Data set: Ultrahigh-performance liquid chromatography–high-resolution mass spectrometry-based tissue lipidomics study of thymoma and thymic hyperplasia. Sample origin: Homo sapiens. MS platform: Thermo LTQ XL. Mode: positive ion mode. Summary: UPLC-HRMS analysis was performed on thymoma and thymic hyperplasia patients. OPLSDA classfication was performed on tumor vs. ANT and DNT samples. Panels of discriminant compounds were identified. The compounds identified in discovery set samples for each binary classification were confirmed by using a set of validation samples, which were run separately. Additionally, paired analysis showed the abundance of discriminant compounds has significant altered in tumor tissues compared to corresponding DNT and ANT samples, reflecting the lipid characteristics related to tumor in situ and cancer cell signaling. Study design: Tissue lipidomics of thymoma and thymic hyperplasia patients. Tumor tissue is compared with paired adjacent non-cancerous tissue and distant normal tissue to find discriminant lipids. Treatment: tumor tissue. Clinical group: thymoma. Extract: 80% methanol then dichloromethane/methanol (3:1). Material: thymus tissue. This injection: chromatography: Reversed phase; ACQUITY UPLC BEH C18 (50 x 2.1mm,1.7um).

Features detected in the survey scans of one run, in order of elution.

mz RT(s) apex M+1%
174.160 6 7.6e4 -
177.033 9 1.2e5 -
132.101 11 6.6e4 -
174.160 14 8.2e4 -
111.091 14 6.8e4 -
111.091 19 6.5e4 -
121.122 26 7.1e4 -
384.347 26 6.7e4 14
258.110 29 7.5e4 -
321.199 30 1.3e5 -
216.063 30 9.0e4 -
162.105 30 7.2e4 -
162.105 30 4.3e4 -
162.122 30 3.3e4 -
176.127 30 3.2e4 -
162.101 30 3.0e4 -
162.100 30 2.8e4 -
162.123 30 2.6e4 -
476.303 30 2.6e4 -
162.098 30 2.2e4 -
203.149 30 2.2e4 -
162.126 30 2.0e4 -
150.112 30 2.0e4 -
162.129 30 1.5e4 -
162.096 30 1.5e4 -
105.103 31 6.7e4 -
185.959 31 5.3e4 -
160.133 31 4.2e4 -
105.107 31 3.1e4 -
358.200 31 3.0e4 -
585.284 31 2.9e4 -
291.069 31 2.2e4 -
199.990 31 2.2e4 -
219.206 31 2.1e4 -
432.278 31 1.8e4 -
388.257 31 1.7e4 -
364.232 31 1.7e4 -
147.121 31 1.3e4 -
154.058 32 1.4e5 -
162.109 32 1.4e5 -
